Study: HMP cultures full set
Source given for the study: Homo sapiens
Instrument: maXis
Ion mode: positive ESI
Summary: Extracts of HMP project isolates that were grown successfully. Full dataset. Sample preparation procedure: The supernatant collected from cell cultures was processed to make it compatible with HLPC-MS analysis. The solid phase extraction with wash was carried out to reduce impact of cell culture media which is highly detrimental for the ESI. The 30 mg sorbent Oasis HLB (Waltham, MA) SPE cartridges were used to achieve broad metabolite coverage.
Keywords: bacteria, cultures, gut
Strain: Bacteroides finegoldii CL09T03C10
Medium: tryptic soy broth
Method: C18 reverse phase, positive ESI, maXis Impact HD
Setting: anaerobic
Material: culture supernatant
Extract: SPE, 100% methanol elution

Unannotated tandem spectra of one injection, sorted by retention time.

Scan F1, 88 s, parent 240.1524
#m/e;relative abundance
84.0778;89
86.0958;831
87.0996;92
93.0467;49
110.0712;413
129.0985;46
144.0745;45
146.1537;45
156.0756;999
157.0790;72
170.0702;48
182.0587;83
199.1812;62
210.0823;51
223.1576;92
227.1801;76
235.1165;114
237.1348;54

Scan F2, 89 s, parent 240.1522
#m/e;relative abundance
86.0951;999
87.0968;67
93.0506;45
107.0465;40
110.0712;424
132.0629;44
139.1039;51
145.0881;41
156.0772;610
157.1068;45
159.0998;43
166.0623;68
183.1510;52
199.1803;88
221.1292;47
223.1584;72
235.1167;221
237.1202;45

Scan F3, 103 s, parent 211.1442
#m/e;relative abundance
79.0713;34
85.0294;44
86.0970;59
103.0556;36
105.0679;66
112.9894;47
125.0705;34
138.1418;35
141.9775;38
143.0707;39
150.0608;35
154.0780;59
156.0818;58
164.0676;32
164.1145;48
171.0599;38
183.1829;44
211.1457;999

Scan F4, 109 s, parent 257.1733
#m/e;relative abundance
84.0793;999
85.0853;140
86.0948;398
101.1048;258
110.0792;156
116.0693;706
118.0577;118
129.1020;638
130.0828;193
130.1059;149
139.0847;140
146.0612;193
147.1086;221
156.0740;140
183.1392;143
186.1229;408
197.1666;125
214.1140;140

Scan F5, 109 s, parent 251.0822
#m/e;relative abundance
84.0824;364
86.0942;999
91.0557;197
110.0695;120
111.0751;93
120.0790;234
129.1036;191
156.0822;220
166.0583;128
166.0849;93
167.1234;96
175.1212;154
206.1125;96
210.8779;128
213.1182;104
228.1690;104
229.0125;104
251.0797;837

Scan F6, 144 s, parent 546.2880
#m/e;relative abundance
86.0958;26
116.0694;173
136.0745;219
143.1165;98
171.1111;73
215.1383;71
233.1272;460
234.1303;68
261.1216;826
262.1251;120
268.1634;151
279.1324;90
376.1841;999
377.1864;219
403.2314;55
431.2253;73
443.2162;53
546.2888;42

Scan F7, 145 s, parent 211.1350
#m/e;relative abundance
86.0923;138
87.0947;6
98.0549;46
112.0191;6
114.0855;37
127.0805;8
138.1210;58
139.1253;5
153.0589;14
154.0668;115
155.0718;11
155.1472;36
166.1156;5
167.1447;5
183.1414;117
184.1428;12
194.1090;9
211.1350;999

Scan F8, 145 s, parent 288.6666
#m/e;relative abundance
83.0565;33
86.0924;207
93.0404;32
95.0559;36
110.0662;999
111.0694;52
116.0652;598
117.0686;38
138.0605;37
161.1017;30
178.1265;268
179.1291;28
183.1415;26
206.1206;27
223.1458;374
224.1491;38
251.1393;375
252.1419;48

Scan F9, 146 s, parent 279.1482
#m/e;relative abundance
86.0892;749
87.0916;29
103.0460;49
120.0709;999
121.0732;76
132.0904;22
166.0739;147
233.1453;30
279.1488;131

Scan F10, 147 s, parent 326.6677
#m/e;relative abundance
84.0342;67
86.0862;362
101.0582;27
115.0729;30
130.0345;156
147.0593;221
169.1140;225
185.1436;407
186.1463;42
191.1240;38
197.1060;149
211.1201;40
213.1355;184
227.0768;144
244.1014;999
245.1033;99
310.1768;136
311.1788;32

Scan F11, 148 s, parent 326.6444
#m/e;relative abundance
84.0281;86
86.0799;396
110.0510;65
115.0654;54
116.0488;133
128.0831;157
130.0252;138
147.0495;256
169.1021;253
185.1307;403
197.0927;112
209.0633;73
213.1202;172
227.0597;162
229.1139;57
244.0839;999
245.0851;136
310.1527;171

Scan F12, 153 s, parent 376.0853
#m/e;relative abundance
86.0644;31
120.0365;252
121.0391;22
217.0542;179
229.0709;999
230.0737;104
245.0389;174
376.0851;290

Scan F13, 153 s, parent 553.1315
#m/e;relative abundance
86.0646;49
126.0085;20
141.0503;31
155.0609;51
183.0460;31
200.0663;133
228.0510;71
229.0707;316
230.0731;38
325.0681;50
326.0883;999
327.0910;186

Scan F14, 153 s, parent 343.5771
#m/e;relative abundance
86.0639;144
112.0449;215
116.0276;280
120.0345;77
127.0385;76
142.0464;286
155.0259;78
156.0377;195
157.0493;75
164.0223;82
169.0463;194
186.0670;173
197.0296;102
214.0522;419
217.0490;67
229.0709;999
230.0759;102
311.0684;133

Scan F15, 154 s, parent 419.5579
#m/e;relative abundance
86.0619;57
120.0316;78
127.0353;118
133.0076;66
155.0190;236
183.0755;130
213.0018;119
217.0461;214
230.0211;999
231.0238;96
240.0752;36
245.0301;122
252.0331;99
337.0880;353
338.0899;62
365.0717;265
366.0749;46
399.0414;107

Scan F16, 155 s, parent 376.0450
#m/e;relative abundance
86.0555;47
120.0234;340
121.0268;28
185.0763;26
217.0306;193
229.0462;999
230.0484;103
245.0130;172
246.0144;22
376.0455;306

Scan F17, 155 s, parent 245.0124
#m/e;relative abundance
98.0130;132
103.0055;17
120.0233;573
121.0262;57
137.0073;15
148.0045;14
152.9931;47
154.0006;422
155.0029;25
172.0303;52
217.0305;106
218.0343;12
245.0123;999

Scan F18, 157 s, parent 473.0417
#m/e;relative abundance
120.0212;83
183.0581;24
217.0260;171
218.0293;28
229.0413;999
230.0438;113
245.0068;121
376.0368;64
473.0423;84

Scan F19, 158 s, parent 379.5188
#m/e;relative abundance
84.0021;174
102.0040;451
118.0271;999
120.0211;367
143.0464;544
169.0134;139
171.0278;368
183.0223;197
199.0084;223
217.0255;850
226.9894;491
229.0047;283
245.0062;689
268.0320;514
316.0080;117
326.0086;198
344.0092;696
345.0139;112

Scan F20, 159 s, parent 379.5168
#m/e;relative abundance
84.0010;227
102.0035;457
118.0262;999
120.0192;468
143.0464;573
169.0486;147
171.0258;521
183.0206;171
199.0072;306
217.0250;888
218.0269;156
226.9882;584
229.0039;262
244.0085;213
245.0045;943
268.0306;565
326.0074;225
344.0084;738

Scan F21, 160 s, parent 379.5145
#m/e;relative abundance
86.0518;771
102.0018;596
110.0156;223
116.0104;565
118.0258;965
120.0185;598
143.0449;934
171.0273;425
199.0080;229
217.0240;984
218.0263;251
226.9878;705
229.0035;352
229.0423;272
244.0044;491
245.0031;999
268.0297;825
344.0079;575

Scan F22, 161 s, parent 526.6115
#m/e;relative abundance
86.0630;102
120.0338;59
127.0371;277
155.0213;227
169.0665;37
217.0498;24
229.0658;999
230.0679;88
274.0480;24
284.0294;32
302.0326;76
376.0759;67
399.0480;29
425.0460;26
442.0933;59
461.0920;28
470.0903;23
526.6116;41

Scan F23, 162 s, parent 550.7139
#m/e;relative abundance
127.0682;49
133.0414;53
136.0560;261
155.0594;177
183.1239;82
213.0566;89
217.1022;125
230.0811;999
231.0838;116
235.1112;151
245.0944;69
252.0992;40
263.1019;92
337.1755;130
360.1415;40
365.1662;167
366.1699;37
399.1459;37

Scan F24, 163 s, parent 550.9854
#m/e;relative abundance
116.1108;50
120.1229;52
127.1303;60
133.1070;62
136.1232;274
155.1357;178
183.2135;96
213.1624;93
217.2095;156
230.1941;999
231.1966;117
235.2272;186
245.2144;95
252.2229;44
263.2306;82
337.3417;123
365.3468;179
399.3441;42

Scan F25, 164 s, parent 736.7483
#m/e;relative abundance
116.1206;109
120.1327;77
136.1348;60
183.2298;90
200.2271;110
211.2368;58
213.2156;999
214.2198;137
217.2276;142
228.2365;49
229.2538;69
245.2348;101
263.2524;53
312.3284;49
360.3474;211
523.4803;53
620.6107;63
638.6296;47

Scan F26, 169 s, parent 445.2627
#m/e;relative abundance
86.0997;82
116.0736;66
119.0531;87
120.0854;140
127.0931;85
136.0811;999
137.0833;83
155.0870;185
217.1415;301
229.1643;564
230.1644;75
235.1536;612
236.1621;104
245.1378;200
263.1487;160
286.1874;117
383.2445;663
399.2189;279

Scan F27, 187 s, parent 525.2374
#m/e;relative abundance
86.0954;39
116.0700;49
120.0791;68
138.0532;57
160.0517;35
178.0622;56
179.0832;36
188.0465;46
221.0911;143
229.1553;999
230.1590;127
244.1313;41
251.0866;46
269.0956;245
273.1327;37
279.0815;101
297.0864;85
394.1427;58

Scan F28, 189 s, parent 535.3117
#m/e;relative abundance
140.0689;48
180.1024;592
181.1043;50
182.1175;202
183.1171;48
194.1176;266
196.1690;194
229.1557;56
237.1963;263
238.1996;44
265.1909;472
266.1951;92
293.1858;999
294.1894;183
321.1812;310
322.1838;42
418.2316;97
535.3134;196

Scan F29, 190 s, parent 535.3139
#m/e;relative abundance
86.0962;228
116.0721;170
120.0844;102
152.1061;167
169.0991;90
180.1019;778
182.1175;349
194.1185;507
229.1560;110
237.1988;216
244.1297;128
265.1920;538
266.1944;194
293.1855;999
294.1895;251
321.1815;430
418.2331;157
533.3002;92

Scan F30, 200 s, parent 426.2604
#m/e;relative abundance
86.0967;90
87.1019;53
116.0717;33
120.0840;29
156.0989;32
170.0946;28
184.1356;49
196.1342;38
215.1396;999
216.1416;130
222.1700;30
281.1867;35
297.1826;31
307.6637;36
309.1873;156
310.1828;58
353.6502;55
424.2278;58

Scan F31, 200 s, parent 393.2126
#m/e;relative abundance
86.0990;169
114.0904;165
163.0606;148
229.1558;999
231.1213;183
234.0534;130
252.0629;246
279.2134;127
280.1716;120
292.1395;113
303.1521;211
306.1755;130
319.1410;514
328.1736;148
347.1362;489
349.1784;137
356.1721;190
383.6818;137

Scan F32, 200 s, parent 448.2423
#m/e;relative abundance
86.0908;103
116.0719;87
136.0758;103
158.0980;98
174.1301;92
184.0739;127
188.0692;105
193.1041;115
206.1142;97
215.0799;95
245.1649;90
252.1356;105
299.1275;108
349.1749;95
374.1853;110
402.1938;92
420.1957;142
448.2439;999

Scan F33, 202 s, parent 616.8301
#m/e;relative abundance
120.0814;120
180.1020;847
182.1159;204
199.1089;112
223.1800;115
227.1035;210
229.1211;124
229.1536;199
251.1751;462
252.1790;158
279.1697;999
280.1750;140
307.1655;358
326.1710;157
344.1812;669
345.1875;141
404.2154;155
583.3271;131

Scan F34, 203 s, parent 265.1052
#m/e;relative abundance
120.0784;382
137.0060;92
154.0531;166
159.0738;101
166.0805;134
183.0708;110
184.1864;92
197.1377;138
206.0961;110
220.1291;129
221.1089;92
221.9729;129
224.0832;101
224.8406;115
234.0857;120
238.9767;143
250.1254;129
265.1049;999

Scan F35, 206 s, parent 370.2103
#m/e;relative abundance
86.0966;284
132.1008;62
160.0509;132
178.0618;317
179.0582;68
183.1482;243
188.0453;141
206.0574;192
207.0570;45
211.1440;125
229.1552;699
230.1525;59
255.1215;87
273.1342;999
274.1348;262
301.1273;798
302.1215;127
303.1245;44

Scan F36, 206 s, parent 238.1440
#m/e;relative abundance
111.0291;110
121.9837;97
123.0791;85
129.0679;114
130.0756;93
144.0796;93
148.0747;89
149.0110;81
151.0901;89
167.0692;85
176.9451;126
178.1215;569
179.1316;353
190.0185;118
193.0565;102
195.1364;106
211.1596;97
238.1411;999

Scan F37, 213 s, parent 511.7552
#m/e;relative abundance
124.9917;63
140.9902;100
173.1372;71
185.0121;63
201.0022;67
261.0296;165
271.0623;128
279.0427;104
280.0650;179
293.0213;65
335.0315;99
481.0858;282
491.2397;309
491.7544;114
500.2452;999
500.7453;629
501.2469;429
511.7567;69

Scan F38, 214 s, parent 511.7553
#m/e;relative abundance
129.0544;60
152.9859;85
170.9981;66
201.0068;89
201.1664;66
219.0160;98
261.0332;104
279.0395;67
280.0642;187
335.0284;84
481.0863;102
491.2432;313
491.7460;150
500.2489;999
500.7475;518
501.2556;182
501.7501;151
511.7497;72

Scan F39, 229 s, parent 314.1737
#m/e;relative abundance
114.0872;65
142.0613;65
149.0561;84
149.1265;68
167.1044;107
185.1640;107
188.0670;207
189.0780;81
193.9730;81
212.1145;78
212.9867;123
241.0155;97
267.2141;68
287.9727;91
290.9644;68
296.0170;103
307.0740;107
314.1719;999

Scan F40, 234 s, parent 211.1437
#m/e;relative abundance
84.0446;63
86.0951;220
114.0909;66
122.0918;69
138.1276;190
140.0509;97
141.0169;72
141.0475;91
152.0702;60
154.0684;72
158.1130;85
166.1243;66
169.1542;94
172.0863;66
182.9189;91
183.1471;211
204.0551;72
211.1468;999

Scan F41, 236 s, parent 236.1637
#m/e;relative abundance
95.0492;99
100.0056;92
121.0901;195
122.0946;161
132.0959;48
134.0883;96
134.1012;89
135.0395;82
140.9787;86
152.9299;75
152.9532;92
169.0587;99
178.1264;55
190.1599;999
217.0834;96
219.1261;99
227.9602;113
236.1659;749

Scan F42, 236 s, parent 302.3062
#m/e;relative abundance
86.0948;72
116.0697;110
117.9975;64
133.9256;46
137.0704;75
158.1189;72
172.9113;61
203.0827;124
216.8533;43
229.1740;55
236.9758;66
237.0228;52
247.1700;49
258.9680;61
278.0011;69
285.2854;46
286.1680;95
302.3074;999

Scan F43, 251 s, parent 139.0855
#m/e;relative abundance
96.0575;94
96.0777;106
99.0115;98
99.0904;132
109.0747;153
120.0443;132
120.9979;85
121.0744;298
121.9849;77
122.0916;128
139.0848;999

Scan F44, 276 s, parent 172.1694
#m/e;relative abundance
83.0873;171
84.9612;110
88.9527;131
129.0645;92
131.9332;96
132.0023;105
149.8541;83
154.1193;57
160.0555;175
162.9867;101
172.1713;999

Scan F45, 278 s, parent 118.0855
#m/e;relative abundance
94.9379;54
118.0855;999

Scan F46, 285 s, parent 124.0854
#m/e;relative abundance
84.9589;110
105.0403;97
110.0333;125
113.9634;85
124.0859;999

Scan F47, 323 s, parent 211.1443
#m/e;relative abundance
86.0945;127
98.0597;96
113.0721;38
125.9835;27
130.9975;34
138.1241;38
139.1307;94
153.0646;49
154.0630;54
155.0838;29
155.1558;47
166.1276;42
183.1509;127
184.1540;91
189.0070;47
194.1173;60
194.9534;29
211.1410;999

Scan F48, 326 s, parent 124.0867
#m/e;relative abundance
83.0589;57
112.9499;90
124.0889;999

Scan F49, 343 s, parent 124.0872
#m/e;relative abundance
106.0738;213
124.0841;999

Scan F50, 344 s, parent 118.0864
#m/e;relative abundance
76.9331;80
104.9444;70
118.0835;999

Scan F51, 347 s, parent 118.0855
#m/e;relative abundance
96.9956;67
102.9530;77
118.0862;999

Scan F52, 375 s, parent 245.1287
#m/e;relative abundance
83.0857;118
95.0849;82
98.0592;77
103.0513;254
120.0811;268
121.0905;145
155.0618;77
172.0864;86
181.0924;77
194.1342;159
203.1291;132
212.1400;123
212.8810;218
213.1508;136
219.0105;82
221.1546;213
236.1120;127
245.1308;999

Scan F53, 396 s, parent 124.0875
#m/e;relative abundance
83.0600;50
106.0681;99
115.9627;70
124.0883;999

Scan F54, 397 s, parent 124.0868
#m/e;relative abundance
83.0613;41
84.9603;113
106.0754;52
108.0458;68
110.0325;34
124.0884;999

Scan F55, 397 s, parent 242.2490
#m/e;relative abundance
97.1008;69
99.0840;71
107.0865;61
125.0722;48
135.0801;33
148.0781;66
154.0740;41
175.0226;84
215.8899;36
224.2432;51
242.2511;999

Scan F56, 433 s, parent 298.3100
#m/e;relative abundance
88.0829;76
95.0847;103
114.0885;72
117.9583;61
139.1427;92
176.1167;57
184.8863;80
189.0591;72
223.9876;72
227.1250;69
233.8926;99
236.8352;92
251.9109;88
254.2454;92
274.0984;72
296.7672;76
298.3120;999

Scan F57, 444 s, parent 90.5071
#m/e;relative abundance
88.0039;999

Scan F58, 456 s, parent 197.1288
#m/e;relative abundance
100.0727;70
123.0769;116
154.0709;78
155.0756;120
167.0467;83
180.1015;58
187.9658;124
197.1301;999

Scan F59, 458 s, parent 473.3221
#m/e;relative abundance
80.9473;38
147.1183;115
173.0353;73
194.1226;40
249.0335;80
249.0713;306
250.0782;88
259.0574;46
278.1470;40
305.1323;295
306.1310;80
306.1552;44
361.1934;999
362.1948;241
376.2195;42
417.2552;939
418.2592;154
473.3172;521

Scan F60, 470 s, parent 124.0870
#m/e;relative abundance
107.0845;44
124.0873;999
